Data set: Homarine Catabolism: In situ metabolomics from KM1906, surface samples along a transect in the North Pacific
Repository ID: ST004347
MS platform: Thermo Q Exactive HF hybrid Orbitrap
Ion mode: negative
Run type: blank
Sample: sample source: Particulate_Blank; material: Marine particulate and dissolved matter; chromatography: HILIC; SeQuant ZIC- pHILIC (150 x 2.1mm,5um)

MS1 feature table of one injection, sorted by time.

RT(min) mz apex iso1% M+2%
0.08 157.997 2.2e5 - -
0.08 98.024 2.0e5 - -
0.08 131.035 1.7e5 - -
0.08 82.953 1.6e5 - -
0.08 76.997 1.3e5 - -
0.08 227.354 1.3e5 - -
0.10 68.013 2.8e5 - -
0.10 92.024 2.0e5 - -
0.10 122.035 1.4e5 - -
0.10 63.991 1.3e5 - -
0.10 165.019 1.0e5 - -
0.12 100.984 2.4e5 - -
0.13 115.003 1.6e5 - -
0.13 105.045 1.3e5 - -
0.13 110.035 9.7e4 - -
0.13 180.958 9.2e4 - -
0.13 114.019 7.7e4 - -
0.13 170.832 6.8e4 - -
0.13 122.966 6.4e4 - -
0.15 119.946 1.0e5 - -
0.15 128.034 5.7e4 - -
0.15 181.991 5.0e4 - -
0.16 117.018 1.5e5 - -
0.19 114.935 1.9e5 - -
0.19 169.097 6.0e4 - -
0.22 93.018 6.6e4 - -
0.24 212.235 2.4e5 - -
0.24 148.112 1.3e5 - -
0.24 227.349 1.1e5 - -
0.24 116.933 1.0e5 - -
0.24 111.936 9.3e4 - -
0.24 283.638 7.4e4 - -
0.24 236.953 5.2e4 - -
0.25 212.017 2.0e5 - -
0.25 212.133 1.8e5 - -
0.25 212.873 1.4e5 - -
0.25 337.331 8.3e4 - -
0.27 91.029 2.8e5 - -
0.27 211.911 2.5e5 - -
0.27 92.024 2.0e5 - -
0.27 105.045 1.9e5 - -
0.27 114.935 1.9e5 - -
0.27 120.056 1.8e5 - -
0.27 81.045 1.8e5 - -
0.27 121.051 1.6e5 - -
0.27 130.040 1.5e5 - -
0.27 118.040 1.4e5 - -
0.27 145.051 1.4e5 - -
0.27 150.066 1.3e5 - -
0.29 241.217 7.4e4 - -
0.29 326.188 6.7e4 - -
0.29 123.486 4.9e4 - -
0.30 132.056 2.7e5 - -
0.30 82.040 2.1e5 - -
0.30 82.029 2.0e5 - -
0.30 123.055 1.4e5 - -
0.30 65.013 1.3e5 - -
0.30 148.051 1.0e5 - -
0.30 211.062 7.8e4 - -
0.30 114.019 6.4e4 - -
0.30 201.113 6.1e4 - -
0.32 111.019 6.5e4 - -
0.32 224.038 5.8e4 - -
0.32 138.940 5.6e4 - -
0.32 100.039 5.4e4 - -
0.33 283.630 5.1e4 - -
0.35 61.001 2.5e5 - -
0.35 269.249 6.8e4 - -
0.35 474.286 6.7e4 - -
0.36 272.883 1.7e5 - -
0.36 167.057 1.2e5 - -
0.36 298.914 6.8e4 - -
0.39 114.935 2.2e5 - -
0.39 139.937 1.3e5 - -
0.39 227.343 9.3e4 - -
0.39 171.102 6.0e4 - -
0.39 122.071 5.2e4 - -
0.41 157.011 8.4e4 - -
0.42 63.961 5.8e4 - -
0.42 82.960 4.9e4 - -
0.42 99.019 4.5e4 - -
0.45 61.017 2.0e5 - -
0.45 65.997 1.7e5 - -
0.45 212.018 1.6e5 - -
0.45 212.240 1.2e5 - -
0.45 292.192 6.6e4 - -
0.45 122.035 6.5e4 - -
0.47 61.017 3.2e5 - -
0.47 195.905 1.1e5 - -
0.47 81.045 1.0e5 - -
0.47 227.339 9.7e4 - -
0.47 180.958 4.3e4 - -
0.47 224.038 4.0e4 - -
0.49 350.861 6.2e4 - -
0.49 227.057 5.8e4 - -
0.49 157.086 5.3e4 - -
0.52 123.901 6.3e4 - -
0.56 173.082 3.8e4 - -
0.58 82.040 3.0e5 - -
0.58 92.024 1.4e5 - -
